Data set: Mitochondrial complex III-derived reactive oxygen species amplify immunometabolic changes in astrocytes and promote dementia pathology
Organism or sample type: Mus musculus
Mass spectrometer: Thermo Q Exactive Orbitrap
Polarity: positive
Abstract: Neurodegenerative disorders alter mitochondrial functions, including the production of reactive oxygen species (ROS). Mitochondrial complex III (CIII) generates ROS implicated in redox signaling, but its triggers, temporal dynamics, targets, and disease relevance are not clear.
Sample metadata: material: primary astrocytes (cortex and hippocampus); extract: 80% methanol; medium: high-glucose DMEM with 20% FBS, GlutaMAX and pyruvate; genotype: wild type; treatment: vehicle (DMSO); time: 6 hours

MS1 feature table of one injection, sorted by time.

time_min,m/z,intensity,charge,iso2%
10.58,871.076,1.1e5,-,-
10.58,137.068,9.0e4,-,-
10.58,82.065,5.1e4,-,-
10.60,311.116,2.4e5,-,-
10.60,112.039,2.1e5,-,-
10.60,289.040,1.6e5,-,-
10.60,179.074,1.6e5,-,-
10.60,246.976,1.4e5,-,-
10.60,712.566,1.4e5,-,-
10.62,133.060,4.3e5,-,-
10.62,877.067,1.7e5,-,-
10.62,201.015,1.2e5,-,-
10.64,293.105,7.0e4,-,-
10.64,394.047,4.0e4,-,-
10.66,80.049,8.4e4,-,-
10.66,153.983,6.0e4,-,-
10.66,168.076,5.7e4,-,-
10.68,132.056,5.1e5,-,-
10.68,195.010,1.8e5,-,-
10.68,156.977,5.2e4,-,-
10.70,181.097,5.4e4,-,-
10.70,213.142,5.2e4,-,-
10.72,291.926,5.5e4,-,-
10.74,198.965,1.8e5,-,-
10.74,364.059,1.7e5,2,-
10.74,168.043,1.7e5,-,-
10.74,200.962,1.6e5,-,-
10.74,141.006,9.8e4,-,-
10.74,198.097,7.3e4,-,-
10.74,313.983,6.3e4,-,-
10.74,134.081,5.7e4,-,-
10.76,564.036,1.1e5,-,-
10.76,546.026,7.8e4,-,-
10.76,158.096,6.1e4,-,-
10.76,120.081,5.8e4,-,-
10.76,153.050,5.6e4,-,-
10.78,182.032,5.0e5,-,-
10.78,87.055,1.6e5,-,-
10.78,542.068,1.6e5,-,-
10.78,116.034,1.1e5,-,-
10.78,131.056,7.5e4,-,-
10.78,371.550,7.5e4,-,-
10.78,116.143,6.7e4,-,-
10.78,170.993,6.2e4,-,-
10.78,89.060,5.4e4,-,-
10.78,111.091,5.1e4,-,-
10.80,73.789,1.6e5,-,-
10.80,392.046,1.5e5,-,-
10.80,687.090,1.3e5,-,-
10.80,80.948,1.1e5,-,-
10.80,358.115,9.5e4,-,-
10.80,325.112,9.5e4,-,-
10.80,73.788,7.4e4,-,-
10.80,230.139,6.4e4,-,-
10.80,137.082,6.4e4,-,-
10.82,199.056,5.0e5,-,-
10.82,146.045,3.8e5,-,-
10.82,675.100,2.4e5,2,-
10.82,254.069,2.1e5,-,-
10.82,343.546,1.7e5,-,-
10.82,201.054,1.3e5,-,-
10.82,335.046,1.2e5,-,-
10.82,175.012,1.2e5,-,-
10.82,221.088,1.1e5,-,-
10.82,127.039,1.0e5,-,-
10.82,407.051,9.9e4,-,-
10.82,228.111,8.6e4,-,-
10.82,363.046,7.1e4,-,-
10.84,74.060,4.4e5,-,-
10.84,686.096,4.3e5,-,-
10.84,408.233,2.5e5,-,-
10.84,320.090,2.5e5,-,-
10.84,462.058,2.4e5,2,-
10.84,214.067,2.3e5,-,-
10.84,155.042,2.2e5,-,-
10.84,180.061,2.1e5,-,-
10.84,204.134,1.8e5,-,-
10.84,274.009,1.7e5,-,-
10.84,85.028,1.4e5,-,-
10.84,570.088,1.3e5,-,-
10.84,154.097,1.2e5,-,-
10.84,322.106,1.1e5,-,-
10.84,708.074,9.1e4,-,-
10.84,145.097,8.1e4,-,-
10.84,247.972,7.9e4,-,-
10.84,128.107,7.8e4,-,-
10.84,115.094,7.2e4,-,-
10.84,361.152,6.8e4,-,-
10.86,451.073,5.1e5,2,-
10.86,144.982,5.1e5,-,-
10.86,249.095,2.9e5,-,-
10.86,146.980,2.7e5,-,-
10.86,313.063,2.4e5,-,-
10.86,412.106,2.3e5,-,-
10.86,288.105,2.3e5,-,-
10.86,323.144,2.2e5,-,-
10.86,289.048,2.1e5,-,-
10.86,350.100,2.1e5,-,-
10.86,390.049,2.0e5,-,-
10.86,246.156,2.0e5,-,-
10.86,298.053,1.9e5,-,-
10.86,335.124,1.9e5,-,-
10.86,112.087,1.7e5,-,-
10.86,145.061,1.6e5,-,-
10.86,236.058,1.4e5,-,-
10.86,210.087,1.4e5,-,-
10.86,145.049,1.3e5,-,-
10.86,77.036,9.9e4,-,-
10.86,185.053,9.3e4,-,-
10.86,192.086,8.3e4,-,-
10.86,244.117,7.7e4,-,-
10.86,248.112,7.4e4,-,-
10.86,327.007,7.0e4,-,-
10.86,136.075,6.6e4,-,-
10.86,195.087,4.5e4,-,-
10.88,188.066,4.3e5,-,-
10.88,172.060,4.1e5,-,-
10.88,367.181,2.9e5,-,-
10.88,77.281,2.9e5,-,-
10.88,418.192,2.5e5,-,-
10.88,320.036,2.0e5,-,-
10.88,225.086,2.0e5,-,-
10.88,901.146,1.5e5,-,-
10.88,263.123,1.5e5,-,-
10.88,491.079,1.4e5,-,-
10.88,387.106,1.4e5,-,-
10.88,263.073,1.2e5,-,-
10.88,214.099,1.1e5,-,-
10.88,558.602,1.0e5,-,-
10.88,202.068,9.9e4,-,-
10.88,156.066,9.0e4,-,-
10.88,142.086,7.8e4,-,-
10.88,265.069,4.6e4,-,-
10.88,771.262,4.4e4,-,-
10.90,254.018,4.6e5,-,-
10.90,360.149,4.1e5,-,-
10.90,106.045,3.8e5,-,-
10.90,453.101,3.5e5,-,-
10.90,195.003,3.0e5,-,-
10.90,244.077,2.9e5,-,-
10.90,453.086,2.7e5,1,-
10.90,365.056,2.6e5,-,-
10.90,391.283,1.9e5,-,-
10.90,294.040,1.7e5,-,-
10.90,203.051,1.4e5,-,-
10.90,266.059,1.4e5,-,-
10.90,345.126,1.3e5,-,-
10.90,143.081,1.2e5,-,-
10.90,569.588,1.2e5,-,-
10.90,441.171,1.2e5,-,-
10.90,173.021,1.1e5,-,-
10.90,288.118,1.1e5,-,-
10.90,791.126,1.1e5,-,-
10.90,217.060,9.4e4,-,-
10.90,138.055,8.2e4,-,-
10.90,213.094,6.6e4,-,-
10.90,479.179,4.1e4,-,-
10.91,239.138,4.7e5,-,-
10.91,190.107,3.9e5,-,-
10.91,218.149,3.7e5,-,-
10.91,156.069,3.6e5,-,-
10.91,351.212,2.6e5,-,-
10.91,166.086,2.1e5,-,-
10.91,261.144,1.8e5,-,-
10.91,205.022,1.7e5,-,-
10.91,156.085,1.6e5,-,-
10.91,389.345,1.4e5,-,-
10.91,216.052,1.4e5,-,-
10.91,85.028,1.4e5,-,-
10.91,879.170,1.4e5,-,-
10.91,492.080,1.2e5,-,-
10.91,231.064,1.2e5,-,-
10.91,295.113,1.2e5,-,-
10.91,210.072,1.2e5,-,-
10.91,146.081,1.2e5,-,-
10.91,208.060,1.0e5,-,-
10.91,234.062,9.4e4,-,-
10.91,339.175,9.0e4,-,-
10.91,166.107,7.9e4,-,-
10.93,448.117,4.9e5,1,-
10.93,400.097,4.7e5,-,-
10.93,255.043,4.2e5,-,-
10.93,144.065,3.6e5,-,-
10.93,188.040,3.5e5,-,-
10.93,470.099,2.2e5,-,-
10.93,244.092,1.7e5,-,-
10.93,382.067,1.7e5,-,-
10.93,568.183,1.3e5,-,-
10.93,128.032,1.2e5,-,-
10.93,99.055,1.2e5,-,-
10.93,436.140,1.2e5,-,-
10.93,150.058,1.2e5,-,-
10.93,475.082,1.1e5,-,-
10.93,82.052,1.1e5,-,-
10.93,241.154,1.1e5,-,-
10.93,304.099,9.2e4,-,-
10.93,290.063,9.1e4,-,-
10.93,163.136,4.5e4,-,-
10.93,356.078,3.8e4,-,-
10.95,250.093,4.2e5,-,-
